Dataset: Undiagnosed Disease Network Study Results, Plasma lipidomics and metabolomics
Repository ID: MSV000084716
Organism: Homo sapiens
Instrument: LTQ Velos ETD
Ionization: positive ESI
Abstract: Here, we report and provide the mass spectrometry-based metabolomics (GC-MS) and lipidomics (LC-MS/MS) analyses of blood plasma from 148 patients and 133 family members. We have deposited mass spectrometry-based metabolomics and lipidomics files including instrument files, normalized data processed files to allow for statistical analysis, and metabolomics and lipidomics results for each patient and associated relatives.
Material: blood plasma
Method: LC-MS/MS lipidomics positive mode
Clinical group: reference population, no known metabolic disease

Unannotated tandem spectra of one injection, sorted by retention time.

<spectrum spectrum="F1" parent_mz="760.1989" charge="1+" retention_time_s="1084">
<productMz>355.0695 184.0731 223.0633 299.0613 281.0506 285.0092 185.0769 186.0775 225.0428 359.0283 341.0172 429.0880 266.9988 371.1007</productMz>
<RelativeIntensity>100.0 93.1 43.2 38.0 34.1 27.9 26.6 19.2 15.3 13.4 12.6 9.5 6.6 6.1</RelativeIntensity>
</spectrum>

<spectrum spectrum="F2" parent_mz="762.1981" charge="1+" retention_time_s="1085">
<productMz>355.0693 357.0668 223.0632 184.0729 356.0702 299.0611 281.0504 285.0090 225.0454 301.0583 283.0476 282.0508 300.0614 224.0645 287.0057 343.0149 359.0259 621.4830 286.0106 341.0161 431.0860 361.0282 164.0078 266.9985 360.0293 226.0424 227.0397 599.5075 185.0760 430.0907 149.0447 342.0173 268.9948 429.0848</productMz>
<RelativeIntensity>100.0 77.7 68.3 56.7 49.1 41.6 39.5 31.9 27.3 22.1 20.2 18.2 16.7 15.7 13.1 11.8 11.3 11.3 10.8 10.3 10.1 8.5 7.4 7.3 7.2 6.3 6.2 6.1 6.1 5.8 5.6 5.5 4.6 4.6</RelativeIntensity>
</spectrum>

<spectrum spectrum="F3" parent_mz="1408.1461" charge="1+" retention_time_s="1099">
<productMz>703.7544 704.6865 887.7452 886.7328 888.6986 705.6380 718.6919</productMz>
<RelativeIntensity>100.0 96.8 83.9 62.1 18.8 16.2 4.7</RelativeIntensity>
</spectrum>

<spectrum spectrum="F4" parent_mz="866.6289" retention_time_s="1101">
<productMz>808.7661 807.7656 828.6906 829.7503 848.7693</productMz>
<RelativeIntensity>100.0 19.6 13.2 9.8 8.3</RelativeIntensity>
</spectrum>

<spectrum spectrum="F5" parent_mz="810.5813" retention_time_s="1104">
<productMz>184.0732 185.0768 186.0776</productMz>
<RelativeIntensity>100.0 27.3 17.9</RelativeIntensity>
</spectrum>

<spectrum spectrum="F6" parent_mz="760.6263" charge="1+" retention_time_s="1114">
<productMz>577.5623 701.5549 184.0732 146.9817 760.6289</productMz>
<RelativeIntensity>100.0 48.5 14.6 10.3 4.0</RelativeIntensity>
</spectrum>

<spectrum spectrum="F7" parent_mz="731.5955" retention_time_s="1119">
<productMz>184.0730 185.0766 186.0774</productMz>
<RelativeIntensity>100.0 25.7 10.9</RelativeIntensity>
</spectrum>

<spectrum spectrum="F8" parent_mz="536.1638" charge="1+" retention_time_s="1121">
<productMz>299.0614 281.0508 415.0363 149.0448 344.9762 359.0281 341.0177 221.0844 223.0635 167.0553 326.9655 147.0656 239.0948 225.0429</productMz>
<RelativeIntensity>100.0 99.7 62.2 61.1 24.9 16.1 15.0 15.0 12.5 11.0 9.7 8.4 6.0 4.4</RelativeIntensity>
</spectrum>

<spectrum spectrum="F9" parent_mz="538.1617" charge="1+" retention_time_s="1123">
<productMz>301.0583 149.0447 417.0344 283.0478 281.0506 299.0611 300.0617 282.0510 346.9732 151.0414 416.0367 361.0261 167.0550 343.0150 221.0842 223.0641 415.0356 150.0436 344.9758 328.9622 147.0653 359.0280 345.9764 239.0946 341.0177 360.0295 225.0504 326.9659 505.1097 222.0851 241.0911 342.0184 224.0656 327.9648</productMz>
<RelativeIntensity>100.0 97.8 95.1 89.9 86.0 85.8 40.5 40.2 28.8 25.2 24.1 21.8 19.9 18.5 16.1 14.4 12.8 12.6 12.4 12.1 12.0 9.8 9.5 9.3 7.7 6.7 6.3 5.9 5.6 4.3 4.2 4.2 4.2 4.2</RelativeIntensity>
</spectrum>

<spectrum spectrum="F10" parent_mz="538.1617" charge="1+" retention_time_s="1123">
<productMz>521.1597 505.1369 520.2806 283.0792 281.0708 504.3033 282.0850</productMz>
<RelativeIntensity>100.0 40.3 11.6 11.1 8.1 5.2 4.1</RelativeIntensity>
</spectrum>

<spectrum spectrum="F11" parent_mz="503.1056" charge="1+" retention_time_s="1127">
<productMz>149.0446 299.0611 281.0504 415.0358 344.9757 221.0840 326.9650 359.0277 167.0551 341.0172 147.0654 239.0945</productMz>
<RelativeIntensity>100.0 69.8 67.3 46.7 41.5 21.8 18.6 17.7 16.8 16.6 14.4 8.6</RelativeIntensity>
</spectrum>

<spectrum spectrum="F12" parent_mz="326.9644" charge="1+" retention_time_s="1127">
<productMz>326.9650 311.9404</productMz>
<RelativeIntensity>100.0 1.4</RelativeIntensity>
</spectrum>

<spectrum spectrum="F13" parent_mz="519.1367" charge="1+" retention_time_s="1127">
<productMz>299.0610 281.0506 149.0448 344.9761 415.0356 221.0829 359.0283 326.9621 147.0654 341.0171 167.0554 223.0639 280.2638 225.0427 257.8208</productMz>
<RelativeIntensity>100.0 88.9 81.7 27.6 26.2 15.2 14.4 12.2 10.7 9.7 8.3 6.7 6.7 6.0 5.0</RelativeIntensity>
</spectrum>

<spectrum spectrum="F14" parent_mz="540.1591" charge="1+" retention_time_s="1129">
<productMz>301.0582 283.0478 419.0318 149.0448 151.0415 285.0448 303.0558 302.0592 284.0484 282.0514 281.0506 299.0610 417.0342 300.0618 346.9730 418.0327 348.9706 223.0801 150.0434 361.0260 363.0250 343.0153 167.0555 330.9608 345.0113 347.9729 328.9603 225.0595 169.0520 147.0657 221.0833 344.0161 362.0243 227.0398 241.0895 507.1002</productMz>
<RelativeIntensity>100.0 90.3 67.8 65.2 54.4 37.7 35.0 29.4 28.2 27.8 25.2 23.4 23.1 22.9 21.1 18.3 16.3 15.6 14.8 11.5 11.5 10.3 10.0 9.8 9.3 9.0 8.9 8.3 8.0 7.4 7.4 6.3 6.3 5.8 5.5 4.1</RelativeIntensity>
</spectrum>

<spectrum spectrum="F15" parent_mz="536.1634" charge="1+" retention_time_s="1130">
<productMz>299.0611 281.0504 149.0446 415.0357 344.9757 359.0274 221.0840 341.0171 223.0631 167.0549 326.9651 147.0654 239.0941 225.0428</productMz>
<RelativeIntensity>100.0 94.8 60.1 57.6 23.6 15.3 14.7 13.6 13.1 10.7 9.3 8.0 6.3 4.3</RelativeIntensity>
</spectrum>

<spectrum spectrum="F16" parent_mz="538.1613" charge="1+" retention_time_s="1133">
<productMz>149.0446 301.0583 283.0474 299.0608 417.0346 281.0506 300.0620 282.0512 151.0414 346.9724 167.0551 343.0139 361.0256 150.0433 344.9759 328.9615 223.0658 147.0653 221.0839 416.0355 225.0459 345.9750 239.0941 415.0367 360.0256 359.0331 341.0138 169.0524 326.9615 222.0838 327.9618</productMz>
<RelativeIntensity>100.0 97.6 91.7 87.3 75.5 68.0 33.4 32.2 28.1 27.5 19.0 15.9 15.8 14.9 14.3 13.5 13.2 13.1 13.0 11.3 10.8 10.5 9.9 7.6 7.6 7.0 5.8 5.2 4.8 4.6 4.5</RelativeIntensity>
</spectrum>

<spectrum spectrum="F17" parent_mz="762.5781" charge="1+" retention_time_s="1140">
<productMz>184.0731 186.0775 185.0768 187.0809</productMz>
<RelativeIntensity>100.0 46.1 42.6 10.0</RelativeIntensity>
</spectrum>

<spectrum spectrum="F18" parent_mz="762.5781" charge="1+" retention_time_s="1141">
<productMz>184.0721 185.0804 186.0910 187.1598</productMz>
<RelativeIntensity>100.0 51.4 48.7 11.9</RelativeIntensity>
</spectrum>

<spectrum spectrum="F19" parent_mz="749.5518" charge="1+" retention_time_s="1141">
<productMz>184.1667 390.6791 388.3192 494.5793 502.5626 391.3965 690.4332 215.2372 550.7043</productMz>
<RelativeIntensity>100.0 49.6 36.7 19.6 17.9 15.0 9.5 7.3 5.5</RelativeIntensity>
</spectrum>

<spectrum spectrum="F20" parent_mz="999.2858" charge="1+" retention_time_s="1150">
<productMz>965.3947 964.6461 429.1390 430.1707 431.0689 505.1722 355.1335 445.2494 357.2339 503.2499 504.2903 371.1745 372.2916 281.1783 341.0988 949.3162 519.1236 446.3659 653.0563 447.2064 963.2625 726.5413 939.9772 301.1044 521.7819 373.2648 298.1842 269.1210 342.0131 282.3409 910.8623 283.1121 267.1415 414.9914 520.3222 639.3583</productMz>
<RelativeIntensity>100.0 63.7 47.3 39.5 37.4 35.4 25.2 24.3 21.3 20.5 20.4 18.7 15.4 11.3 10.7 10.5 9.3 9.2 9.2 8.4 8.2 8.2 8.1 8.1 7.6 7.5 6.0 5.7 5.7 5.6 5.6 5.2 4.9 4.9 4.3 4.1</RelativeIntensity>
</spectrum>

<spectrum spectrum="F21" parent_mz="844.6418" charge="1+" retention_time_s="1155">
<productMz>184.0729 661.5084 146.9816 623.4918 601.5164</productMz>
<RelativeIntensity>100.0 16.6 13.9 9.1 5.7</RelativeIntensity>
</spectrum>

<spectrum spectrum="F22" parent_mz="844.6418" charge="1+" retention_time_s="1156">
<productMz>786.7180 785.6089 806.6580 807.6852 184.1017 661.6382 784.6329</productMz>
<RelativeIntensity>100.0 91.9 60.1 19.3 11.8 10.5 10.0</RelativeIntensity>
</spectrum>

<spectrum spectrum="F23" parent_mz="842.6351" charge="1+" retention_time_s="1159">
<productMz>659.5012 184.0731 146.9816 637.5182 783.4961</productMz>
<RelativeIntensity>100.0 32.2 32.1 13.4 11.8</RelativeIntensity>
</spectrum>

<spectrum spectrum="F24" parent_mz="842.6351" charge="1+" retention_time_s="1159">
<productMz>783.6113 784.6902 659.6104</productMz>
<RelativeIntensity>100.0 33.8 11.6</RelativeIntensity>
</spectrum>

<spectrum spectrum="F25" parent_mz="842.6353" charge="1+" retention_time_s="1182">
<productMz>783.6688 784.7145 184.0348 782.6572 550.4481 659.5737</productMz>
<RelativeIntensity>100.0 98.6 24.0 17.6 6.5 5.0</RelativeIntensity>
</spectrum>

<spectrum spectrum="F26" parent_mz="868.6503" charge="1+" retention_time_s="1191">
<productMz>810.7508 809.6129 808.6859 528.4861 685.5231 832.8835 463.4188 851.6870 611.0818 504.4761 808.0683 462.5187 631.2924 834.7128 833.7778 850.8712 793.7131</productMz>
<RelativeIntensity>100.0 61.3 34.7 10.1 9.1 8.5 6.7 6.5 5.9 5.6 5.4 5.3 4.8 4.7 4.5 4.4 4.0</RelativeIntensity>
</spectrum>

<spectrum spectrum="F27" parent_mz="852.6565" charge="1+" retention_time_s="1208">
<productMz>794.7189 793.5724 711.5447 669.6220 279.1225 816.8861 792.6642 834.8110 490.6577 817.7379 735.7373 776.7339 835.7234 818.8367 722.6421 668.9026 833.8558 810.6645 647.9227 687.5471 823.6323 807.6222 547.1128 488.4771</productMz>
<RelativeIntensity>100.0 77.8 17.0 15.1 13.4 13.0 12.0 11.8 10.0 7.9 6.5 6.4 6.2 6.1 5.9 5.7 5.4 4.9 4.7 4.6 4.5 4.1 4.1 4.1</RelativeIntensity>
</spectrum>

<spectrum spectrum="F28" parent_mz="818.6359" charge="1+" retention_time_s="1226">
<productMz>760.6731 184.0714 759.8001</productMz>
<RelativeIntensity>100.0 17.3 12.4</RelativeIntensity>
</spectrum>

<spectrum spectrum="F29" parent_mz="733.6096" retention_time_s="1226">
<productMz>184.0961 185.0491 715.5978 186.0921</productMz>
<RelativeIntensity>100.0 26.8 18.1 10.7</RelativeIntensity>
</spectrum>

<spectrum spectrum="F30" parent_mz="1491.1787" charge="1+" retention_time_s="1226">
<productMz>943.7198 760.6803 731.7013 774.7087</productMz>
<RelativeIntensity>100.0 72.7 53.4 9.1</RelativeIntensity>
</spectrum>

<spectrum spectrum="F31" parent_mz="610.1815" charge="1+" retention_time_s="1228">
<productMz>355.0696 285.0092 221.0843 299.0614 149.0448 281.0508 400.9844 239.0947 266.9989 415.0363 418.9950 344.9762 167.0552</productMz>
<RelativeIntensity>100.0 43.2 37.1 23.2 23.0 23.0 19.5 15.0 11.8 10.1 8.4 7.2 4.0</RelativeIntensity>
</spectrum>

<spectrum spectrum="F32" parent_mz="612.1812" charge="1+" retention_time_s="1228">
<productMz>357.0673 355.0695 356.0703 221.0841 285.0092 149.0447 299.0611 281.0506 287.0064 239.0946 402.9822 222.0844 286.0092 223.0806 417.0345 301.0584 283.0478 300.0616 401.9848 282.0509 266.9987 400.9833 416.0366 420.9919 240.0949 415.0356 167.0552 241.0912 268.9956 346.9729 151.0415</productMz>
<RelativeIntensity>100.0 79.5 66.7 39.3 29.4 28.4 18.9 18.4 17.6 17.4 16.8 14.0 13.7 13.0 12.7 12.4 11.6 10.7 9.0 8.7 8.3 7.8 7.0 6.6 5.6 5.5 5.3 4.8 4.8 4.3 4.3</RelativeIntensity>
</spectrum>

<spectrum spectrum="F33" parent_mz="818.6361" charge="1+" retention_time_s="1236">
<productMz>760.6604 184.1528 759.6661</productMz>
<RelativeIntensity>100.0 17.1 12.5</RelativeIntensity>
</spectrum>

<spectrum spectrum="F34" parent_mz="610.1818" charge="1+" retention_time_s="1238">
<productMz>355.0695 221.0841 285.0092 299.0613 149.0447 281.0506 400.9841 239.0946 415.0360 266.9988 418.9949</productMz>
<RelativeIntensity>100.0 28.0 24.7 17.3 16.3 16.2 13.2 11.7 9.6 6.1 5.8</RelativeIntensity>
</spectrum>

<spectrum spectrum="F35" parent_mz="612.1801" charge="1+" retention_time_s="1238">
<productMz>357.0674 355.0697 356.0705 221.0842 285.0092 149.0447 239.0945 402.9826 281.0507 299.0610 287.0063 223.0806 417.0347 301.0589 286.0089 283.0480 222.0849 266.9991 300.0615 400.9839 282.0509 420.9925 415.0359 268.9952 401.9850 167.0554 241.0908 225.0426</productMz>
<RelativeIntensity>100.0 75.7 53.8 35.5 29.5 27.0 17.8 17.3 16.3 16.1 15.3 14.8 13.3 12.8 12.0 11.7 10.0 8.2 7.7 7.6 6.5 6.4 5.7 5.0 5.0 4.5 4.5 4.0</RelativeIntensity>
</spectrum>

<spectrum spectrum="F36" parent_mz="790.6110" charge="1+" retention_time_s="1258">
<productMz>184.0732 185.0768 186.0776 187.0809</productMz>
<RelativeIntensity>100.0 42.0 40.1 7.7</RelativeIntensity>
</spectrum>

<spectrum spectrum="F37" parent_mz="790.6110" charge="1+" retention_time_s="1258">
<productMz>184.0215 185.0460 186.0472 187.0375</productMz>
<RelativeIntensity>100.0 41.8 38.6 9.5</RelativeIntensity>
</spectrum>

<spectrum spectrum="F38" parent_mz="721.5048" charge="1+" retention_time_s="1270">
<productMz>184.0730 185.0766 280.2998 186.0760 271.8952 247.7886 344.7562 316.3061 201.1156 245.8898 217.1637</productMz>
<RelativeIntensity>100.0 22.0 11.1 7.6 4.6 4.6 4.5 4.4 4.3 4.2 4.1</RelativeIntensity>
</spectrum>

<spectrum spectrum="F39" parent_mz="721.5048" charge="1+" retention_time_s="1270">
<productMz>184.1440 663.6027 597.7377 703.6213 185.2177 575.7194 596.6457 591.5305 420.3386 481.5222 647.5076 523.3969</productMz>
<RelativeIntensity>100.0 20.2 14.6 13.5 13.2 11.7 8.6 7.7 5.9 4.6 4.4 4.1</RelativeIntensity>
</spectrum>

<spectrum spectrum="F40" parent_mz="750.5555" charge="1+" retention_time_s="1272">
<productMz>184.0167 625.5360 626.5697 185.0329 390.2227 663.6194 392.4040 706.5796</productMz>
<RelativeIntensity>100.0 59.3 35.4 19.9 9.5 6.6 6.5 4.2</RelativeIntensity>
</spectrum>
